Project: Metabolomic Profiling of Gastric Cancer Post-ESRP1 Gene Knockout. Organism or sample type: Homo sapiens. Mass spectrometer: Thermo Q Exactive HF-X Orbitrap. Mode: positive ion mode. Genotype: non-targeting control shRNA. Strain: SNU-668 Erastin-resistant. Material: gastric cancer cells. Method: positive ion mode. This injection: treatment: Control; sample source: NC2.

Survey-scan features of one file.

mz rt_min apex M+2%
594.3051 4.79 8.8e5 -
170.0245 4.80 8.4e5 -
710.0763 4.80 8.0e5 -
114.0735 4.81 9.4e6 -
74.0327 4.81 5.2e6 -
185.1145 4.81 1.6e6 -
542.5386 4.81 9.3e5 -
193.6542 4.81 8.0e5 -
792.0751 4.82 9.9e5 -
555.3522 4.82 8.4e5 -
83.0689 4.83 1.6e6 -
98.5124 4.83 1.3e6 -
231.1074 4.83 8.5e5 -
303.1726 4.84 4.3e6 -
163.1326 4.84 2.6e6 -
677.4935 4.84 1.1e6 -
777.4269 4.85 8.0e5 -
144.0687 4.86 3.2e6 -
542.0380 4.86 9.6e5 -
99.5314 4.86 9.5e5 -
577.3651 4.86 9.4e5 -
476.2340 4.89 1.7e6 -
405.2448 4.90 1.5e6 -
74.0328 4.90 4.8e6 -
71.0296 4.90 4.0e6 -
84.0669 4.90 2.5e6 -
88.9907 4.90 1.0e6 -
383.2628 4.91 1.3e6 -
266.1954 4.92 1.6e6 -
148.0507 4.92 1.6e6 -
88.1125 4.93 9.6e6 -
333.2011 4.94 1.9e6 -
151.0421 4.95 9.3e5 -
190.1008 4.96 8.1e5 -
355.0621 4.97 1.2e6 -
89.5072 4.97 9.0e5 -
84.0874 4.97 8.5e5 -
81.0703 4.98 3.4e6 -
130.0738 4.99 8.4e5 -
114.0735 5.01 8.2e6 -
88.0761 5.01 5.9e6 -
828.0875 5.01 8.1e5 -
88.1125 5.02 1.1e7 -
218.9833 5.02 2.4e6 -
103.1120 5.05 7.8e6 -
111.5496 5.05 8.2e5 -
114.0735 5.06 8.2e6 -
160.5506 5.06 8.0e5 -
94.0650 5.08 9.7e5 -
94.0418 5.10 1.2e6 -
170.0574 5.10 8.8e5 -
84.0674 5.11 2.5e6 -
142.0529 5.11 8.5e5 -
232.9713 5.11 8.2e5 -
398.6627 5.11 1.5e6 -
89.5453 5.11 1.0e6 -
100.0246 5.14 1.4e7 -
102.0916 5.14 1.3e7 -
151.0002 5.14 1.0e6 -
204.1261 5.14 9.3e5 -
167.0126 5.16 2.3e6 -
88.0761 5.17 6.4e6 -
242.0572 5.17 1.2e6 -
103.1120 5.18 8.9e6 -
323.2165 5.19 2.5e6 -
97.0012 5.19 1.4e6 -
108.0810 5.19 1.0e6 -
151.0689 5.22 9.2e5 -
333.2007 5.23 8.5e5 -
170.1065 5.23 8.1e5 -
238.0891 5.24 7.5e6 -
171.1489 5.25 8.4e6 -
149.0476 5.25 1.8e6 -
567.3597 5.25 9.9e5 -
125.0379 5.26 7.0e6 -
125.9862 5.27 2.5e6 -
81.0533 5.27 2.4e6 -
151.0278 5.27 1.1e6 -
281.1952 5.29 1.5e6 -
112.0064 5.29 5.7e6 -
88.1125 5.30 1.2e7 -
83.0362 5.30 2.0e6 -
160.5506 5.30 9.5e5 -
162.0792 5.31 1.1e6 -
219.9841 5.31 8.3e5 -
83.0860 5.32 6.5e6 -
104.0610 5.32 3.6e6 -
252.1076 5.32 8.6e5 -
74.0327 5.32 5.3e6 -
100.0246 5.33 1.5e7 -
170.0745 5.34 1.1e6 -
79.0547 5.34 8.3e5 -
210.1278 5.36 2.0e6 -
144.0687 5.36 5.3e6 -
251.0012 5.36 1.6e6 -
101.0451 5.36 1.4e6 -
87.9940 5.36 9.4e5 -
176.0321 5.36 8.8e5 -
419.2605 5.37 1.4e7 4
435.2344 5.37 3.8e6 -
101.0254 5.37 2.5e6 -
113.0599 5.38 1.2e6 -
329.0043 5.38 1.1e6 -
190.1009 5.38 1.0e6 -
694.6950 5.38 9.0e5 -
112.5660 5.38 8.1e5 -
279.1584 5.39 4.5e6 -
144.0686 5.39 4.3e6 -
215.1639 5.39 9.7e5 -
107.0010 5.39 8.1e5 -
174.1851 5.39 1.5e6 -
225.9863 5.39 1.0e6 -
436.2377 5.39 9.3e5 -
357.2667 5.39 9.3e5 -
161.0293 5.39 8.6e5 -
89.0601 5.39 8.1e5 -
103.1120 5.40 8.5e6 -
397.2787 5.40 7.8e6 -
243.0197 5.40 1.5e6 -
130.0168 5.41 6.2e6 -
139.5271 5.42 2.1e6 -
151.0429 5.43 1.0e6 -
85.0875 5.43 8.4e5 -
306.2632 5.43 2.5e6 -
299.9450 5.43 8.0e5 -
416.3110 5.44 8.7e5 -
88.1125 5.45 1.2e7 -
317.1886 5.45 6.3e6 -
150.1123 5.46 1.4e6 -
74.0328 5.47 5.6e6 -
113.1075 5.47 1.2e6 -
117.0398 5.48 2.3e6 -
100.0503 5.48 1.3e6 -
92.5415 5.48 1.1e6 -
241.9991 5.49 6.2e6 -
154.0360 5.49 1.8e6 -
161.0825 5.49 1.0e6 -
170.1064 5.49 8.9e5 -
170.0234 5.50 1.2e6 -
103.1120 5.50 8.4e6 -
103.0950 5.50 1.3e6 -
88.1125 5.51 1.2e7 -
104.0625 5.51 2.5e6 -
890.0979 5.51 1.1e6 -
190.0741 5.52 1.5e6 -
231.1249 5.52 1.3e6 -
263.0275 5.53 1.4e6 -
205.0918 5.53 8.6e5 -
275.1188 5.53 1.9e6 -
186.0609 5.53 1.8e6 -
195.0648 5.53 1.0e6 -
104.5628 5.53 9.0e5 -
133.1045 5.53 8.1e5 -
198.0609 5.53 8.0e5 -
104.0612 5.54 3.5e6 -
94.0651 5.54 1.1e6 -
73.0653 5.54 9.0e5 -
266.9867 5.55 1.2e6 -
142.0525 5.56 8.9e5 -
129.0200 5.57 5.5e6 -
134.0712 5.57 1.2e6 -
130.5220 5.57 9.1e5 -
72.0284 5.57 8.8e5 -
286.0430 5.57 4.0e6 -
295.0452 5.57 2.2e6 -
145.0093 5.57 9.8e5 -
94.0488 5.58 1.3e6 -
158.0661 5.58 8.8e5 -
170.0628 5.59 2.7e6 -
596.9199 5.59 2.7e6 -
143.0746 5.59 2.1e6 -
180.0449 5.59 1.9e6 -
115.0115 5.59 1.8e6 -
94.0621 5.59 1.8e6 -
187.0813 5.59 1.7e6 -
170.0575 5.59 1.2e6 -
170.1064 5.59 1.0e6 -
612.2661 5.60 1.2e7 -
623.2508 5.60 3.5e6 -
415.8361 5.60 1.9e6 -
94.0651 5.60 1.4e6 -
882.8911 5.60 1.2e6 -
423.8262 5.60 9.7e5 -
166.0643 5.60 8.7e5 -
84.0676 5.60 2.6e6 -
596.2523 5.60 1.6e6 -
423.1588 5.60 1.5e6 -
89.0713 5.60 1.0e6 -
92.0430 5.60 9.3e5 -
171.0700 5.61 4.1e6 -
634.2367 5.61 1.6e6 -
190.1007 5.61 1.0e6 -
181.0819 5.61 1.0e6 -
604.2434 5.61 9.0e5 -
357.2668 5.61 8.2e5 -
217.1156 5.61 8.2e5 -
91.5427 5.62 6.7e6 -
124.0437 5.62 2.8e6 -
249.1546 5.62 1.3e6 -
104.0494 5.62 8.3e5 -
